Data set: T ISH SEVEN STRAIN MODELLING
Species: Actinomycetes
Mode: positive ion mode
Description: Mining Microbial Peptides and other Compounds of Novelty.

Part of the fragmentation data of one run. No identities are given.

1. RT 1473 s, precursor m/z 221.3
mz | abundance
73.6 | 13.9
83.0 | 5.4
87.4 | 6.8
115.0 | 2.8
139.9 | 2.7
157.1 | 2.4
160.8 | 2.3
161.2 | 2.3
183.3 | 3.9
196.5 | 8.8
196.6 | 33.7
196.7 | 10.7
196.7 | 4.1
202.0 | 55.7
221.3 | 100.0

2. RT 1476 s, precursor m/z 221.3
mz | abundance
68.0 | 2.4
73.6 | 12.7
83.0 | 4.8
87.4 | 6.7
98.0 | 2.7
104.8 | 2.8
163.8 | 2.6
183.3 | 3.0
196.5 | 3.2
196.6 | 9.7
196.6 | 32.1
196.7 | 9.7
202.0 | 56.4
202.1 | 15.7
214.7 | 2.7
221.3 | 100.0

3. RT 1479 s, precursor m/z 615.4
mz | abundance
196.5 | 9.9
196.6 | 9.0
196.6 | 34.3
196.7 | 5.1
196.7 | 8.9
201.9 | 16.7
202.0 | 58.3
202.1 | 15.3
202.3 | 3.6
221.3 | 100.0
294.3 | 48.7
312.0 | 3.1
331.2 | 3.4
332.0 | 18.5
359.7 | 3.8
560.0 | 3.6
561.1 | 4.1
561.9 | 6.3

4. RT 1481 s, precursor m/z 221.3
mz | abundance
73.6 | 6.7
73.6 | 12.8
73.6 | 7.3
83.0 | 6.3
87.4 | 4.5
87.4 | 3.3
113.8 | 3.0
147.7 | 2.7
196.5 | 2.8
196.5 | 10.5
196.6 | 7.5
196.6 | 32.3
196.7 | 4.1
196.7 | 11.7
201.9 | 15.5
202.0 | 58.5
202.1 | 13.5
221.3 | 100.0

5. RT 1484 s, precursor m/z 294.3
mz | abundance
83.0 | 6.2
87.4 | 7.0
87.4 | 3.5
183.5 | 3.1
196.5 | 8.4
196.6 | 8.8
196.6 | 30.6
196.7 | 8.5
196.7 | 8.8
201.9 | 17.0
202.0 | 56.2
202.1 | 15.5
221.3 | 100.0
294.3 | 47.2
294.3 | 9.2

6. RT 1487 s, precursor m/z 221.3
mz | abundance
66.7 | 3.2
73.6 | 15.2
83.0 | 5.9
87.4 | 5.8
88.0 | 2.3
89.9 | 3.4
98.0 | 2.3
119.1 | 2.1
137.5 | 3.2
149.1 | 2.1
182.9 | 2.7
183.6 | 3.4
196.5 | 10.6
196.6 | 31.6
196.7 | 10.3
202.0 | 56.3
221.3 | 100.0

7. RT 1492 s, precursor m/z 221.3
mz | abundance
60.3 | 2.8
73.6 | 12.5
83.0 | 5.3
87.4 | 6.5
89.9 | 2.8
91.1 | 2.5
144.9 | 2.6
146.3 | 2.8
196.5 | 9.0
196.6 | 31.9
196.7 | 9.2
201.9 | 14.5
202.0 | 57.9
221.3 | 100.0

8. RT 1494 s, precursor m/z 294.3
mz | abundance
73.6 | 14.2
83.0 | 5.0
87.4 | 6.8
183.5 | 3.7
196.5 | 9.5
196.6 | 32.5
196.7 | 9.5
202.0 | 56.0
221.3 | 100.0
294.3 | 47.4

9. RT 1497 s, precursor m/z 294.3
mz | abundance
83.0 | 6.0
87.4 | 4.1
87.4 | 6.9
87.4 | 4.1
196.5 | 10.7
196.6 | 8.3
196.6 | 31.1
196.7 | 5.7
196.7 | 9.9
196.7 | 3.3
201.9 | 15.5
202.0 | 56.8
202.1 | 14.9
221.3 | 100.0
294.3 | 44.4
294.4 | 5.5

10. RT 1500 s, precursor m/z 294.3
mz | abundance
73.6 | 15.5
83.0 | 4.8
87.4 | 6.6
183.5 | 3.2
196.5 | 10.3
196.6 | 31.2
196.7 | 10.6
202.0 | 57.4
221.3 | 100.0
294.3 | 47.8

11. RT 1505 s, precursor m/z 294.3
mz | abundance
73.6 | 13.3
83.0 | 5.7
87.4 | 7.5
144.0 | 3.1
183.5 | 3.2
196.5 | 9.7
196.6 | 33.0
196.7 | 10.5
202.0 | 57.4
221.3 | 100.0
294.3 | 45.4

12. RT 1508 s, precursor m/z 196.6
mz | abundance
55.3 | 51.3
67.4 | 9.4
73.6 | 44.1
73.6 | 20.7
79.9 | 8.1
83.0 | 18.0
87.4 | 10.4
87.4 | 20.9
151.4 | 10.9
196.5 | 8.8
196.5 | 33.8
196.6 | 16.1
196.6 | 100.0
196.6 | 10.0
196.7 | 21.0
196.7 | 32.0
196.7 | 12.2
196.7 | 9.4

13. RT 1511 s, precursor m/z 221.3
mz | abundance
55.0 | 2.6
63.0 | 2.0
66.9 | 2.2
73.6 | 15.1
83.0 | 6.8
87.4 | 3.1
87.4 | 8.0
159.0 | 2.4
172.2 | 2.4
196.5 | 10.9
196.6 | 32.0
196.7 | 11.6
202.0 | 57.3
221.3 | 100.0

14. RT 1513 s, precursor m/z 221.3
mz | abundance
73.6 | 15.5
73.6 | 3.6
83.0 | 6.7
85.4 | 2.6
87.4 | 3.8
87.4 | 7.6
183.7 | 2.9
196.5 | 9.9
196.6 | 7.7
196.6 | 2.7
196.6 | 31.7
196.7 | 5.4
196.7 | 9.2
201.9 | 14.9
202.0 | 56.3
202.1 | 13.8
208.5 | 3.0
221.3 | 100.0

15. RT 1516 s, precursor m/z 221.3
mz | abundance
73.6 | 16.1
73.6 | 5.1
83.0 | 4.7
87.4 | 3.1
87.4 | 7.8
87.4 | 3.4
183.4 | 3.2
183.5 | 2.9
196.5 | 8.5
196.6 | 7.4
196.6 | 33.1
196.7 | 4.1
196.7 | 10.6
201.9 | 15.3
202.0 | 58.3
202.1 | 15.3
221.3 | 100.0
221.3 | 8.4

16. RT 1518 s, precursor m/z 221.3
mz | abundance
50.1 | 2.5
54.0 | 2.7
73.6 | 15.3
83.0 | 6.5
87.4 | 7.7
115.2 | 3.0
121.3 | 2.8
126.3 | 3.2
152.0 | 2.4
162.6 | 2.8
186.8 | 2.6
196.5 | 9.2
196.6 | 32.5
196.7 | 10.2
201.9 | 16.0
202.0 | 55.8
221.3 | 100.0

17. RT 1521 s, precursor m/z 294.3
mz | abundance
73.6 | 15.1
83.0 | 4.9
87.4 | 3.2
87.4 | 5.5
87.4 | 3.9
196.5 | 4.4
196.5 | 9.1
196.6 | 6.5
196.6 | 33.2
196.7 | 5.1
196.7 | 9.7
201.9 | 16.5
202.0 | 58.0
202.1 | 15.5
221.3 | 100.0
294.3 | 42.9
294.3 | 10.4
294.3 | 10.0

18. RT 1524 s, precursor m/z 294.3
mz | abundance
83.0 | 6.3
87.4 | 6.4
87.4 | 3.2
196.5 | 9.5
196.6 | 7.9
196.6 | 32.5
196.7 | 4.6
196.7 | 10.3
201.9 | 14.5
202.0 | 57.5
202.1 | 15.1
221.3 | 3.6
221.3 | 100.0
294.3 | 40.5
294.3 | 16.0

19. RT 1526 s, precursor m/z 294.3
mz | abundance
73.6 | 4.3
73.6 | 14.3
83.0 | 5.5
87.4 | 3.2
87.4 | 6.1
183.4 | 3.4
196.5 | 10.0
196.6 | 6.2
196.6 | 32.6
196.7 | 4.8
196.7 | 9.4
201.9 | 14.8
202.0 | 56.7
202.1 | 15.0
221.3 | 100.0
294.3 | 7.5
294.3 | 45.1
294.4 | 5.5

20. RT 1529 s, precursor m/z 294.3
mz | abundance
73.6 | 16.9
83.0 | 5.2
87.4 | 4.6
87.4 | 6.2
196.5 | 3.5
196.5 | 10.5
196.6 | 9.5
196.6 | 31.6
196.7 | 4.2
196.7 | 10.4
201.9 | 15.5
202.0 | 4.0
202.0 | 55.1
202.1 | 14.7
221.3 | 100.0
221.4 | 3.8
276.5 | 3.3
294.3 | 48.8

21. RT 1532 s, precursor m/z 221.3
mz | abundance
57.0 | 2.6
73.6 | 12.9
74.9 | 2.0
83.0 | 6.9
87.4 | 4.6
87.4 | 4.5
89.9 | 2.9
108.1 | 2.7
154.2 | 2.6
166.2 | 2.6
196.5 | 10.4
196.6 | 31.1
196.7 | 9.4
202.0 | 56.8
202.1 | 14.6
221.3 | 100.0

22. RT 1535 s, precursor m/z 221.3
mz | abundance
73.4 | 2.5
73.6 | 11.9
83.0 | 4.9
87.4 | 3.4
87.4 | 8.3
87.4 | 3.4
89.7 | 2.6
196.5 | 11.0
196.6 | 8.2
196.6 | 31.9
196.7 | 7.8
196.7 | 9.0
201.9 | 14.6
202.0 | 55.0
202.1 | 13.7
202.2 | 3.3
221.3 | 3.6
221.3 | 100.0

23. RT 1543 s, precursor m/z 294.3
mz | abundance
73.6 | 15.2
83.0 | 5.9
87.4 | 6.1
183.5 | 4.2
196.5 | 10.4
196.6 | 31.5
196.7 | 8.4
201.9 | 14.9
202.0 | 56.6
202.1 | 15.7
221.3 | 100.0
294.3 | 48.0

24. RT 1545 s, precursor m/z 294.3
mz | abundance
73.6 | 16.8
83.0 | 6.2
87.4 | 3.9
87.4 | 6.8
87.4 | 3.1
183.5 | 3.5
196.4 | 3.1
196.5 | 10.4
196.6 | 7.4
196.6 | 32.1
196.7 | 4.9
196.7 | 10.5
201.9 | 17.2
202.0 | 57.4
202.1 | 15.7
221.3 | 100.0
249.7 | 3.3
294.3 | 50.8

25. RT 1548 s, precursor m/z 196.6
mz | abundance
55.3 | 48.9
73.6 | 52.5
83.0 | 19.8
87.4 | 11.3
87.4 | 8.6
87.4 | 21.1
87.4 | 11.8
110.0 | 8.2
138.8 | 7.5
183.5 | 11.0
183.6 | 9.4
196.5 | 33.4
196.6 | 24.1
196.6 | 100.0
196.7 | 16.5
196.7 | 26.6
196.7 | 9.0
196.7 | 8.3

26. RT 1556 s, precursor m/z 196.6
mz | abundance
55.3 | 47.3
73.6 | 49.3
83.0 | 21.9
87.4 | 21.9
125.1 | 8.1
126.3 | 7.8
134.3 | 7.5
139.9 | 7.5
183.0 | 7.9
183.4 | 9.4
196.5 | 30.9
196.6 | 100.0
196.7 | 31.3

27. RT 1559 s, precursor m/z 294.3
mz | abundance
73.6 | 14.6
83.0 | 5.0
87.4 | 6.8
196.5 | 10.5
196.6 | 31.5
196.7 | 9.6
202.0 | 54.9
221.3 | 100.0
294.3 | 43.8

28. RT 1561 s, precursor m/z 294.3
mz | abundance
83.0 | 4.9
87.4 | 5.4
87.4 | 4.5
196.5 | 9.7
196.6 | 7.2
196.6 | 3.3
196.6 | 33.7
196.7 | 4.6
196.7 | 9.0
201.9 | 16.3
202.0 | 57.9
202.1 | 16.4
221.3 | 100.0
294.3 | 45.5
294.3 | 16.6

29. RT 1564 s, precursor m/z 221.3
mz | abundance
73.6 | 10.7
73.6 | 10.8
83.0 | 5.4
87.4 | 7.3
87.4 | 3.6
138.8 | 2.7
183.5 | 3.4
196.5 | 9.6
196.6 | 9.5
196.6 | 32.0
196.7 | 5.8
196.7 | 11.0
201.6 | 2.9
201.9 | 15.2
202.0 | 59.5
202.1 | 13.7
213.5 | 2.8
221.3 | 100.0

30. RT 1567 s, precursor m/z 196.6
mz | abundance
55.3 | 48.8
73.6 | 46.4
82.9 | 7.3
83.0 | 18.8
87.4 | 21.9
87.4 | 11.5
115.5 | 7.8
115.8 | 7.2
179.7 | 7.2
183.2 | 7.8
183.4 | 8.5
196.5 | 11.5
196.5 | 28.9
196.6 | 25.3
196.6 | 100.0
196.7 | 16.1
196.7 | 30.1
196.8 | 7.5

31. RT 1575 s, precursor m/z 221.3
mz | abundance
73.6 | 14.9
81.1 | 2.1
81.9 | 2.4
83.0 | 7.5
87.4 | 8.2
138.0 | 2.6
183.5 | 4.5
196.5 | 11.1
196.6 | 31.4
196.7 | 9.8
196.7 | 3.3
202.0 | 57.0
221.3 | 100.0

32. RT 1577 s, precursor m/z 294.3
mz | abundance
73.6 | 15.6
83.0 | 5.9
87.4 | 6.9
196.5 | 11.3
196.6 | 31.8
196.7 | 8.6
202.0 | 55.9
221.3 | 100.0
294.3 | 48.2

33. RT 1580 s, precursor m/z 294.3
mz | abundance
73.6 | 15.9
83.0 | 6.4
87.4 | 7.1
183.5 | 3.1
196.5 | 10.6
196.6 | 31.6
196.7 | 10.0
202.0 | 56.9
221.3 | 100.0
294.3 | 42.4

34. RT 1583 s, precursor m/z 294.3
mz | abundance
73.6 | 18.0
83.0 | 6.5
87.4 | 6.3
140.5 | 3.5
182.8 | 3.1
183.1 | 3.2
183.4 | 3.5
196.6 | 9.4
196.6 | 32.6
196.7 | 10.0
201.9 | 14.6
202.0 | 56.4
221.3 | 100.0
294.3 | 48.7

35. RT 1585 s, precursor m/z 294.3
mz | abundance
79.4 | 3.0
83.0 | 5.1
87.4 | 6.3
183.5 | 4.4
196.5 | 9.4
196.6 | 34.1
196.7 | 11.2
202.0 | 58.3
221.3 | 100.0
294.3 | 45.2

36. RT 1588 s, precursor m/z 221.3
mz | abundance
73.6 | 5.7
73.6 | 15.7
73.6 | 4.4
83.0 | 5.9
87.4 | 6.7
196.5 | 3.3
196.5 | 3.5
196.5 | 9.5
196.6 | 9.5
196.6 | 31.1
196.7 | 7.1
196.7 | 9.1
196.7 | 4.6
201.9 | 16.1
202.0 | 56.1
202.0 | 3.4
202.1 | 14.8
221.3 | 100.0

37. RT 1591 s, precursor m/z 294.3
mz | abundance
77.1 | 3.1
83.0 | 5.5
87.4 | 4.8
87.4 | 5.7
87.4 | 3.3
196.5 | 3.9
196.5 | 10.0
196.6 | 8.2
196.6 | 31.7
196.7 | 6.8
196.7 | 10.0
201.9 | 17.7
202.0 | 57.3
202.1 | 16.1
221.3 | 100.0
294.3 | 43.5
294.3 | 15.6

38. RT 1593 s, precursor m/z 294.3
mz | abundance
83.0 | 5.5
87.4 | 6.3
125.3 | 3.1
196.5 | 3.0
196.5 | 9.9
196.6 | 33.3
196.7 | 10.9
196.7 | 3.2
202.0 | 57.2
221.3 | 100.0
294.3 | 39.9

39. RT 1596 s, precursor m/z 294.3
mz | abundance
73.6 | 5.3
73.6 | 13.2
83.0 | 4.4
87.4 | 6.8
87.4 | 4.3
196.5 | 9.6
196.6 | 8.1
196.6 | 33.0
196.7 | 6.1
196.7 | 9.1
201.9 | 16.9
202.0 | 54.7
202.1 | 16.0
221.3 | 100.0
294.2 | 7.4
294.3 | 46.2
294.3 | 7.1

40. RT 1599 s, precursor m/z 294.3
mz | abundance
73.6 | 14.5
83.0 | 6.0
87.4 | 7.5
183.5 | 3.1
196.5 | 9.6
196.6 | 32.5
196.7 | 10.0
202.0 | 57.2
221.3 | 100.0
294.3 | 45.0

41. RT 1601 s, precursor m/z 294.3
mz | abundance
73.6 | 13.6
83.0 | 4.6
87.4 | 4.8
87.4 | 7.3
183.5 | 3.1
196.5 | 8.7
196.6 | 33.3
196.7 | 8.8
202.0 | 56.6
221.3 | 100.0
294.3 | 46.8

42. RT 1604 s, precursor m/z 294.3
mz | abundance
73.6 | 13.8
83.0 | 5.7
87.4 | 5.2
102.8 | 3.0
183.1 | 3.1
183.5 | 3.2
196.5 | 11.8
196.6 | 33.1
196.7 | 9.5
201.9 | 13.9
202.0 | 56.0
221.3 | 100.0
294.3 | 45.7

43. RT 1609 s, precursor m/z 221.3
mz | abundance
73.6 | 15.7
83.0 | 4.4
87.4 | 7.7
106.5 | 3.0
183.4 | 3.0
196.6 | 31.1
196.7 | 10.9
201.0 | 2.4
202.0 | 56.7
221.3 | 100.0

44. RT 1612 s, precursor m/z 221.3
mz | abundance
54.0 | 2.3
73.6 | 12.5
83.0 | 5.9
87.4 | 6.5
92.0 | 2.1
99.0 | 2.5
121.0 | 2.4
183.5 | 3.0
186.1 | 2.6
196.5 | 9.8
196.6 | 32.3
196.7 | 8.7
202.0 | 57.3
203.2 | 2.5
221.3 | 100.0

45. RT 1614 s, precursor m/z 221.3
mz | abundance
57.0 | 2.5
67.6 | 2.7
73.6 | 13.2
78.9 | 2.6
83.0 | 5.9
87.4 | 5.6
180.2 | 2.4
183.5 | 3.8
189.0 | 2.3
196.5 | 11.0
196.6 | 32.6
196.7 | 12.6
202.0 | 56.1
221.3 | 100.0

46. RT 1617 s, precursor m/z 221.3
mz | abundance
71.9 | 2.8
73.6 | 14.5
73.6 | 5.1
83.0 | 4.9
87.4 | 6.9
87.4 | 4.1
182.8 | 2.8
183.5 | 3.2
196.5 | 10.4
196.6 | 8.0
196.6 | 32.4
196.7 | 5.4
196.7 | 11.3
201.9 | 14.9
202.0 | 58.1
202.1 | 15.4
221.3 | 3.5
221.3 | 100.0

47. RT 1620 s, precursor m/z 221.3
mz | abundance
73.6 | 17.7
83.0 | 6.4
87.4 | 3.1
87.4 | 6.0
87.4 | 3.5
87.4 | 3.0
89.9 | 2.8
196.5 | 9.8
196.6 | 8.1
196.6 | 3.3
196.6 | 31.5
196.7 | 6.4
196.7 | 10.2
201.9 | 16.4
202.0 | 56.0
202.0 | 2.9
202.1 | 15.4
221.3 | 100.0

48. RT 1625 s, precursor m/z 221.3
mz | abundance
73.6 | 12.2
83.0 | 5.9
87.4 | 3.1
87.4 | 6.4
87.4 | 4.0
183.0 | 3.2
196.5 | 11.8
196.6 | 8.2
196.6 | 4.3
196.6 | 33.6
196.7 | 6.4
196.7 | 9.2
199.3 | 3.1
201.6 | 2.9
201.9 | 13.4
202.0 | 57.2
202.1 | 14.5
221.3 | 100.0

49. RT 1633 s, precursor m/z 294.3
mz | abundance
73.6 | 13.5
83.0 | 4.4
87.4 | 3.6
87.4 | 7.3
87.4 | 3.8
196.5 | 3.3
196.5 | 10.4
196.6 | 8.0
196.6 | 3.4
196.6 | 33.4
196.7 | 5.3
196.7 | 11.1
201.9 | 14.4
202.0 | 57.3
202.1 | 15.2
221.3 | 100.0
294.3 | 48.1

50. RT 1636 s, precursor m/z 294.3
mz | abundance
73.6 | 5.5
73.6 | 13.3
83.0 | 6.5
87.4 | 8.5
196.5 | 4.5
196.5 | 9.9
196.6 | 8.1
196.6 | 32.5
196.7 | 7.6
196.7 | 8.3
201.9 | 15.3
202.0 | 55.0
202.1 | 13.9
221.4 | 100.0
294.2 | 8.6
294.3 | 46.7
294.3 | 9.1
294.3 | 8.7

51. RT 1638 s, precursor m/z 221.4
mz | abundance
73.6 | 3.8
73.6 | 13.9
73.6 | 7.4
83.0 | 6.6
87.4 | 4.8
87.4 | 4.2
182.8 | 3.7
196.5 | 3.9
196.5 | 10.6
196.6 | 6.6
196.6 | 31.9
196.6 | 5.9
196.7 | 5.5
196.7 | 10.1
201.9 | 16.5
202.0 | 56.7
202.1 | 15.3
221.3 | 100.0

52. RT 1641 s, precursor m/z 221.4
mz | abundance
73.6 | 3.5
73.6 | 14.9
83.0 | 7.6
87.4 | 3.3
87.4 | 6.5
87.4 | 3.2
183.4 | 3.5
196.5 | 3.8
196.5 | 3.7
196.5 | 8.5
196.6 | 8.6
196.6 | 30.8
196.7 | 6.5
196.7 | 9.4
201.9 | 16.1
202.0 | 54.8
202.1 | 15.3
221.4 | 100.0

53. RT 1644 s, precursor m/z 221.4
mz | abundance
52.0 | 2.6
71.1 | 2.9
73.6 | 18.5
83.0 | 5.4
87.4 | 4.2
87.4 | 5.2
89.9 | 3.2
150.1 | 2.8
183.5 | 3.1
196.5 | 9.4
196.6 | 32.5
196.7 | 10.1
201.9 | 15.2
202.0 | 57.3
202.1 | 15.7
221.4 | 100.0

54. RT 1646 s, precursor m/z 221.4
mz | abundance
50.1 | 2.0
73.6 | 15.7
83.0 | 4.3
87.4 | 6.7
91.3 | 2.4
93.7 | 2.5
96.9 | 2.2
113.0 | 2.2
196.5 | 9.2
196.6 | 6.9
196.6 | 31.7
196.7 | 11.4
201.9 | 15.1
202.0 | 57.0
221.4 | 100.0

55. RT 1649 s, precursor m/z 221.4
mz | abundance
73.6 | 14.5
83.0 | 6.0
87.4 | 5.7
118.0 | 2.5
175.6 | 2.8
180.2 | 2.5
188.9 | 2.3
196.5 | 10.7
196.6 | 31.6
196.7 | 9.6
202.0 | 57.1
221.4 | 100.0

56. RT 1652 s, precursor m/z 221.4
mz | abundance
53.4 | 2.7
68.1 | 2.2
73.6 | 13.5
81.0 | 2.4
83.0 | 5.5
87.4 | 7.3
138.0 | 2.8
183.4 | 3.1
195.8 | 2.5
196.5 | 9.6
196.6 | 30.3
196.7 | 9.4
202.0 | 56.6
215.1 | 2.4
221.4 | 100.0

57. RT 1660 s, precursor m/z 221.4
mz | abundance
63.0 | 2.4
73.6 | 12.4
83.0 | 6.8
87.4 | 6.7
104.1 | 2.1
116.5 | 2.4
119.1 | 2.3
128.8 | 2.4
165.2 | 2.4
196.5 | 9.8
196.6 | 32.1
196.7 | 10.8
196.8 | 3.6
201.9 | 14.8
202.0 | 56.6
213.0 | 2.4
217.3 | 3.0
221.4 | 100.0

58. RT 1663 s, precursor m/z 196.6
mz | abundance
54.6 | 8.1
55.3 | 52.2
73.6 | 18.7
73.6 | 42.3
83.0 | 16.8
87.4 | 9.5
87.4 | 16.3
110.3 | 8.6
140.5 | 8.5
183.1 | 9.2
183.4 | 13.8
196.5 | 8.2
196.5 | 32.5
196.6 | 21.9
196.6 | 7.8
196.6 | 100.0
196.6 | 14.9
196.7 | 30.2

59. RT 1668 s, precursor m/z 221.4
mz | abundance
73.6 | 13.9
73.6 | 5.2
83.0 | 5.2
87.4 | 8.1
87.4 | 5.0
167.1 | 3.2
196.5 | 10.8
196.6 | 7.9
196.6 | 32.6
196.7 | 5.4
196.7 | 10.2
196.8 | 3.9
201.9 | 15.9
202.0 | 3.1
202.0 | 56.2
202.1 | 15.8
221.4 | 100.0
221.5 | 3.1

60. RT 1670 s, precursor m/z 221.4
mz | abundance
57.1 | 2.3
67.1 | 2.5
73.6 | 13.0
73.9 | 2.5
78.0 | 2.8
83.0 | 5.2
86.1 | 2.3
86.9 | 2.4
87.4 | 8.0
185.8 | 2.3
196.5 | 10.2
196.6 | 32.7
196.7 | 10.6
202.0 | 58.1
202.1 | 15.4
221.3 | 100.0

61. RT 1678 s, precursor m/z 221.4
mz | abundance
73.6 | 7.6
73.6 | 14.9
73.6 | 4.8
83.0 | 6.4
87.4 | 4.3
87.4 | 6.9
183.4 | 3.1
185.3 | 3.3
196.5 | 9.3
196.6 | 8.1
196.6 | 32.2
196.6 | 4.9
196.7 | 9.9
201.9 | 14.5
202.0 | 57.5
202.1 | 16.5
202.1 | 3.1
221.4 | 100.0

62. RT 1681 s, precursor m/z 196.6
mz | abundance
55.3 | 53.6
66.0 | 7.3
73.6 | 39.4
83.0 | 18.7
87.4 | 21.1
112.9 | 7.7
114.1 | 7.6
138.0 | 8.8
153.1 | 7.9
182.8 | 9.4
183.5 | 12.8
196.5 | 31.4
196.6 | 100.0
196.7 | 26.3

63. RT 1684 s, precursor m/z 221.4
mz | abundance
73.6 | 17.0
83.0 | 5.6
87.4 | 4.8
87.4 | 6.2
87.4 | 3.1
89.9 | 3.2
181.0 | 2.9
182.7 | 2.9
196.5 | 3.1
196.5 | 11.5
196.6 | 8.0
196.6 | 32.8
196.6 | 6.1
196.7 | 9.7
201.9 | 16.2
202.0 | 56.4
202.1 | 15.4
221.4 | 100.0

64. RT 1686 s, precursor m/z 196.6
mz | abundance
55.3 | 54.4
73.6 | 30.6
73.6 | 23.8
83.0 | 17.7
87.4 | 24.1
90.9 | 7.7
196.5 | 33.9
196.6 | 100.0
196.7 | 36.9

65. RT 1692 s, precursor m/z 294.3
mz | abundance
73.6 | 14.7
83.0 | 6.0
87.4 | 5.3
183.5 | 3.4
196.5 | 11.5
196.6 | 30.5
196.7 | 9.3
198.3 | 3.1
202.0 | 56.7
221.3 | 100.0
221.5 | 3.2
294.3 | 46.5

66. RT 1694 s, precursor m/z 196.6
mz | abundance
55.3 | 48.4
73.6 | 45.6
80.5 | 7.3
83.0 | 19.6
85.0 | 8.0
87.4 | 10.4
87.4 | 7.8
87.4 | 18.1
89.9 | 7.6
122.4 | 9.4
127.1 | 7.4
183.5 | 9.9
196.5 | 27.6
196.5 | 30.0
196.6 | 100.0
196.6 | 20.7
196.7 | 30.7
196.7 | 7.5

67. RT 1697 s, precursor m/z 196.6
mz | abundance
51.4 | 8.3
55.3 | 52.1
73.6 | 16.0
73.6 | 46.1
73.6 | 16.9
83.0 | 16.2
87.4 | 22.5
87.4 | 11.7
126.2 | 8.2
152.2 | 9.3
154.2 | 7.7
182.8 | 8.3
183.4 | 11.6
196.5 | 29.9
196.6 | 27.9
196.6 | 100.0
196.6 | 11.7
196.7 | 26.5

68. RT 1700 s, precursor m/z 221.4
mz | abundance
73.6 | 13.6
83.0 | 6.0
87.4 | 6.1
88.0 | 2.4
98.5 | 2.7
113.9 | 2.4
115.0 | 2.5
183.4 | 4.4
189.9 | 2.2
196.5 | 10.8
196.6 | 32.2
196.7 | 8.8
202.0 | 58.4
221.4 | 100.0

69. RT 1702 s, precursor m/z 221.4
mz | abundance
73.6 | 4.8
73.6 | 10.9
73.6 | 6.5
83.0 | 7.0
87.4 | 8.6
87.4 | 3.9
183.5 | 4.0
196.5 | 10.8
196.5 | 7.3
196.6 | 31.5
196.6 | 5.8
196.7 | 10.1
201.9 | 15.8
202.0 | 4.1
202.0 | 55.8
202.1 | 16.2
221.4 | 100.0
221.4 | 4.3

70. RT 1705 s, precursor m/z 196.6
mz | abundance
55.3 | 51.9
63.0 | 8.0
73.6 | 44.0
83.0 | 19.1
87.4 | 24.3
88.0 | 7.2
89.8 | 8.9
109.9 | 7.3
140.5 | 8.9
196.5 | 30.3
196.6 | 100.0
196.7 | 30.4

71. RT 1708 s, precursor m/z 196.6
mz | abundance
54.9 | 6.1
55.3 | 49.8
66.9 | 7.1
73.6 | 28.9
83.0 | 15.4
87.4 | 17.2
103.9 | 8.4
138.1 | 7.6
140.5 | 8.8
183.3 | 9.0
196.5 | 28.7
196.6 | 100.0
196.7 | 33.8
196.9 | 8.4

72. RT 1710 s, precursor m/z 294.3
mz | abundance
83.0 | 5.5
87.4 | 7.3
196.5 | 9.6
196.6 | 32.3
196.7 | 10.1
202.0 | 56.4
221.4 | 100.0
221.4 | 3.3
294.3 | 41.3

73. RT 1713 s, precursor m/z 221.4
mz | abundance
73.6 | 17.3
83.0 | 6.2
84.9 | 2.3
87.4 | 6.3
107.0 | 2.2
183.5 | 2.9
196.5 | 8.4
196.6 | 33.0
196.7 | 10.0
201.6 | 3.1
202.0 | 56.9
221.4 | 100.0

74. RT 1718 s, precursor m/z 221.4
mz | abundance
53.9 | 2.1
73.6 | 11.3
75.0 | 2.3
83.0 | 6.5
87.4 | 4.9
95.0 | 2.4
159.5 | 3.0
196.5 | 11.1
196.6 | 32.3
196.7 | 10.2
202.0 | 55.5
221.4 | 100.0
